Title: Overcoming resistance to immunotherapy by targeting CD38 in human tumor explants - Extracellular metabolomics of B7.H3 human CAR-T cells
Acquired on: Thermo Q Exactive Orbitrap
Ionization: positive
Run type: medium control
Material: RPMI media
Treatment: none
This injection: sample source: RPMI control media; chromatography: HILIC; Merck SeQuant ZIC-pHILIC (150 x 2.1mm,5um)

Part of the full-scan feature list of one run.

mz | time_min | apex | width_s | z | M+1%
152.047 | 7.78 | 6.7e5 | 86 | - | -
146.981 | 7.78 | 5.7e5 | 39 | - | -
279.159 | 7.78 | 3.9e5 | 25 | - | -
161.092 | 7.80 | 2.7e6 | 14 | 1 | 12
162.167 | 7.80 | 8.9e5 | 14 | - | -
162.124 | 7.80 | 6.5e5 | 12 | - | -
162.100 | 7.80 | 6.2e5 | 8 | - | -
138.055 | 7.80 | 4.4e5 | 33 | - | -
251.988 | 7.80 | 4.2e5 | 23 | - | -
236.014 | 7.82 | 1.9e6 | 38 | - | -
291.119 | 7.82 | 6.7e5 | 18 | - | -
103.039 | 7.82 | 4.2e5 | 10 | - | -
128.954 | 7.82 | 3.9e5 | 54 | - | -
210.087 | 7.82 | 3.4e5 | 30 | - | -
144.066 | 7.84 | 1.3e6 | 24 | - | -
198.076 | 7.84 | 8.8e5 | 22 | - | -
215.103 | 7.84 | 4.8e5 | 28 | - | -
200.103 | 7.84 | 3.4e5 | 22 | - | -
115.095 | 7.84 | 3.3e5 | 61 | - | -
206.045 | 7.86 | 5.1e5 | 9 | - | -
162.120 | 7.88 | 2.5e6 | 9 | - | -
187.071 | 7.88 | 2.2e6 | 24 | - | -
350.162 | 7.88 | 9.9e5 | 10 | - | -
206.102 | 7.88 | 6.5e5 | 14 | - | -
162.102 | 7.88 | 5.9e5 | 15 | - | -
171.149 | 7.88 | 4.5e5 | 70 | - | -
163.110 | 7.90 | 1.4e6 | 14 | - | -
356.088 | 7.90 | 1.4e6 | 10 | 1 | 22
162.104 | 7.90 | 1.2e6 | 16 | - | -
251.075 | 7.90 | 1.1e6 | 9 | - | -
141.066 | 7.90 | 1.1e6 | 29 | - | -
229.093 | 7.90 | 1.0e6 | 12 | - | -
367.097 | 7.90 | 6.4e5 | 9 | - | -
102.091 | 7.90 | 6.2e5 | 14 | - | -
212.067 | 7.90 | 5.8e5 | 14 | - | -
137.071 | 7.90 | 4.9e5 | 44 | - | -
162.126 | 7.90 | 4.6e5 | 12 | - | -
260.197 | 7.90 | 4.2e5 | 21 | - | -
308.113 | 7.90 | 4.1e5 | 18 | - | -
532.184 | 7.90 | 3.8e5 | 9 | - | -
156.066 | 7.90 | 3.8e5 | 33 | - | -
549.198 | 7.90 | 3.4e5 | 10 | - | -
273.108 | 7.92 | 1.3e6 | 26 | - | -
550.195 | 7.92 | 1.2e6 | 13 | 1 | 34
259.140 | 7.92 | 9.4e5 | 15 | - | -
294.155 | 7.92 | 7.6e5 | 39 | - | -
385.004 | 7.92 | 5.2e5 | 23 | - | -
257.027 | 7.92 | 5.1e5 | 13 | - | -
204.160 | 7.92 | 5.1e5 | 17 | - | -
245.113 | 7.92 | 4.1e5 | 25 | - | -
268.093 | 7.92 | 4.0e5 | 21 | - | -
162.097 | 7.92 | 4.0e5 | 7 | - | -
274.140 | 7.92 | 3.7e5 | 13 | - | -
190.119 | 7.92 | 3.7e5 | 9 | - | -
325.089 | 7.92 | 3.5e5 | 9 | - | -
260.124 | 7.92 | 3.3e5 | 17 | - | -
155.082 | 7.94 | 8.6e5 | 31 | - | -
312.110 | 7.94 | 4.3e5 | 16 | - | -
202.071 | 7.96 | 1.5e6 | 18 | - | -
451.173 | 7.96 | 1.0e6 | 10 | 1 | 20
89.035 | 7.96 | 1.0e6 | 13 | - | -
261.121 | 7.96 | 5.7e5 | 17 | - | -
239.114 | 7.96 | 4.6e5 | 13 | - | -
221.113 | 7.96 | 3.5e5 | 24 | - | -
230.150 | 7.96 | 3.3e5 | 20 | - | -
152.071 | 7.96 | 3.2e5 | 50 | - | -
175.118 | 7.98 | 1.1e6 | 21 | - | -
250.051 | 7.98 | 7.9e5 | 25 | - | -
494.080 | 7.98 | 6.4e5 | 17 | - | -
277.089 | 7.98 | 6.2e5 | 13 | - | -
187.225 | 7.98 | 5.6e5 | 98 | - | -
270.145 | 7.98 | 5.1e5 | 10 | - | -
115.087 | 7.98 | 4.9e5 | 17 | - | -
488.179 | 7.98 | 4.4e5 | 14 | - | -
177.087 | 7.98 | 3.5e5 | 31 | - | -
115.076 | 7.98 | 3.5e5 | 53 | - | -
204.087 | 8.00 | 3.4e6 | 17 | - | -
114.091 | 8.00 | 3.3e6 | 48 | - | -
579.152 | 8.00 | 2.4e6 | 11 | 1 | 25
406.080 | 8.00 | 1.8e6 | 11 | - | -
85.028 | 8.00 | 1.6e6 | 17 | - | -
495.076 | 8.00 | 1.6e6 | 17 | - | -
127.039 | 8.00 | 1.5e6 | 16 | - | -
578.155 | 8.00 | 1.3e6 | 13 | - | -
177.112 | 8.00 | 9.4e5 | 14 | - | -
595.126 | 8.00 | 8.2e5 | 10 | - | -
244.079 | 8.00 | 7.9e5 | 13 | - | -
302.135 | 8.00 | 7.8e5 | 24 | - | -
394.083 | 8.00 | 5.9e5 | 18 | - | -
379.121 | 8.00 | 5.5e5 | 9 | - | -
218.114 | 8.00 | 5.3e5 | 16 | - | -
97.029 | 8.00 | 4.8e5 | 17 | - | -
573.053 | 8.00 | 4.6e5 | 16 | - | -
511.050 | 8.00 | 4.0e5 | 15 | - | -
192.102 | 8.00 | 3.9e5 | 25 | - | -
392.288 | 8.00 | 3.8e5 | 167 | - | -
281.030 | 8.00 | 3.2e5 | 18 | - | -
309.127 | 8.01 | 2.5e6 | 6 | 1 | 20
197.090 | 8.01 | 1.8e6 | 15 | - | -
203.103 | 8.01 | 1.2e6 | 7 | - | -
157.097 | 8.01 | 9.8e5 | 13 | - | -
353.117 | 8.01 | 6.3e5 | 8 | - | -
163.060 | 8.01 | 5.1e5 | 14 | - | -
574.196 | 8.01 | 4.9e5 | 13 | - | -
601.133 | 8.01 | 4.1e5 | 13 | - | -
175.170 | 8.01 | 3.7e5 | 14 | - | -
219.027 | 8.01 | 3.6e5 | 9 | - | -
150.058 | 8.03 | 2.3e6 | 33 | - | -
112.087 | 8.03 | 1.4e6 | 5 | - | -
368.136 | 8.03 | 9.1e5 | 15 | - | -
262.129 | 8.03 | 7.4e5 | 16 | - | -
205.097 | 8.03 | 6.3e5 | 13 | - | -
154.098 | 8.03 | 5.2e5 | 9 | - | -
202.180 | 8.03 | 4.8e5 | 92 | - | -
198.097 | 8.03 | 4.6e5 | 10 | - | -
127.087 | 8.03 | 4.1e5 | 8 | - | -
124.040 | 8.03 | 3.3e5 | 25 | - | -
212.103 | 8.03 | 3.3e5 | 13 | - | -
185.092 | 8.05 | 2.0e6 | 39 | - | -
145.050 | 8.05 | 2.0e6 | 16 | - | -
216.098 | 8.05 | 1.3e6 | 10 | - | -
156.102 | 8.05 | 1.3e6 | 14 | - | -
129.102 | 8.05 | 1.1e6 | 16 | - | -
413.084 | 8.05 | 1.1e6 | 16 | - | -
469.080 | 8.05 | 7.0e5 | 14 | - | -
489.124 | 8.05 | 5.2e5 | 16 | - | -
333.099 | 8.05 | 4.7e5 | 14 | - | -
297.078 | 8.05 | 3.8e5 | 14 | - | -
520.145 | 8.05 | 3.6e5 | 8 | - | -
262.092 | 8.05 | 3.4e5 | 22 | - | -
255.098 | 8.05 | 3.2e5 | 15 | - | -
112.076 | 8.07 | 3.5e6 | 16 | 1 | 8
147.022 | 8.07 | 2.6e6 | 17 | - | -
176.105 | 8.07 | 1.5e6 | 13 | - | -
243.098 | 8.07 | 1.1e6 | 13 | - | -
490.121 | 8.07 | 1.0e6 | 18 | 1 | 23
195.038 | 8.07 | 1.0e6 | 12 | - | -
194.118 | 8.07 | 9.7e5 | 68 | - | -
172.116 | 8.07 | 7.5e5 | 71 | - | -
166.071 | 8.07 | 5.4e5 | 24 | - | -
231.117 | 8.07 | 4.6e5 | 13 | - | -
376.102 | 8.07 | 4.5e5 | 8 | - | -
462.153 | 8.07 | 4.3e5 | 18 | - | -
406.133 | 8.07 | 4.3e5 | 9 | - | -
173.103 | 8.07 | 3.8e5 | 41 | - | -
187.144 | 8.07 | 3.6e5 | 63 | - | -
106.086 | 8.09 | 2.2e6 | 18 | - | -
287.081 | 8.09 | 2.1e6 | 10 | 1 | 11
258.109 | 8.09 | 1.6e6 | 14 | - | -
302.071 | 8.09 | 1.3e6 | 21 | - | -
155.045 | 8.09 | 7.1e5 | 15 | - | -
222.043 | 8.09 | 6.6e5 | 14 | - | -
305.146 | 8.09 | 3.5e5 | 17 | - | -
332.096 | 8.11 | 2.4e6 | 12 | - | -
472.184 | 8.11 | 1.2e6 | 12 | - | -
156.029 | 8.11 | 1.2e6 | 29 | - | -
188.092 | 8.11 | 6.6e5 | 9 | - | -
84.081 | 8.11 | 6.2e5 | 16 | - | -
380.048 | 8.11 | 5.2e5 | 23 | - | -
351.044 | 8.11 | 4.8e5 | 10 | - | -
358.125 | 8.11 | 4.5e5 | 24 | - | -
471.187 | 8.11 | 3.5e5 | 12 | - | -
310.113 | 8.13 | 2.0e6 | 14 | 1 | 14
329.062 | 8.13 | 1.7e6 | 10 | - | -
950.601 | 8.13 | 1.1e6 | 26 | - | -
382.152 | 8.13 | 7.9e5 | 15 | - | -
307.026 | 8.13 | 7.7e5 | 22 | - | -
348.069 | 8.13 | 4.7e5 | 10 | - | -
212.104 | 8.13 | 4.5e5 | 13 | - | -
392.193 | 8.15 | 2.8e6 | 12 | 1 | 24
349.052 | 8.15 | 2.4e6 | 10 | - | -
318.130 | 8.15 | 8.4e5 | 12 | - | -
225.098 | 8.15 | 4.0e5 | 17 | - | -
232.093 | 8.15 | 3.6e5 | 14 | - | -
301.075 | 8.15 | 3.4e5 | 21 | - | -
287.135 | 8.17 | 7.3e5 | 15 | - | -
205.082 | 8.17 | 4.3e5 | 15 | - | -
855.939 | 8.17 | 4.1e5 | 7 | - | -
261.156 | 8.17 | 3.7e5 | 9 | - | -
248.124 | 8.17 | 3.7e5 | 25 | - | -
306.058 | 8.17 | 3.2e5 | 9 | - | -
241.130 | 8.19 | 2.5e6 | 16 | 1 | 13
172.133 | 8.19 | 2.3e6 | 69 | - | -
246.108 | 8.19 | 7.7e5 | 18 | - | -
203.139 | 8.19 | 7.3e5 | 22 | - | -
950.488 | 8.19 | 6.4e5 | 22 | - | -
192.087 | 8.21 | 3.3e6 | 9 | 1 | 9
310.096 | 8.21 | 2.2e6 | 10 | 1 | 14
159.077 | 8.21 | 1.6e6 | 15 | - | -
951.157 | 8.21 | 1.3e6 | 22 | - | -
222.097 | 8.21 | 1.1e6 | 20 | - | -
128.107 | 8.21 | 5.7e5 | 82 | - | -
296.073 | 8.21 | 3.9e5 | 15 | - | -
141.030 | 8.21 | 3.8e5 | 29 | - | -
350.056 | 8.21 | 3.3e5 | 10 | - | -
376.135 | 8.21 | 3.2e5 | 14 | - | -
950.934 | 8.23 | 2.1e6 | 18 | - | -
123.041 | 8.23 | 1.8e6 | 53 | - | -
231.098 | 8.23 | 1.6e6 | 77 | - | -
292.085 | 8.23 | 1.4e6 | 10 | 1 | 13
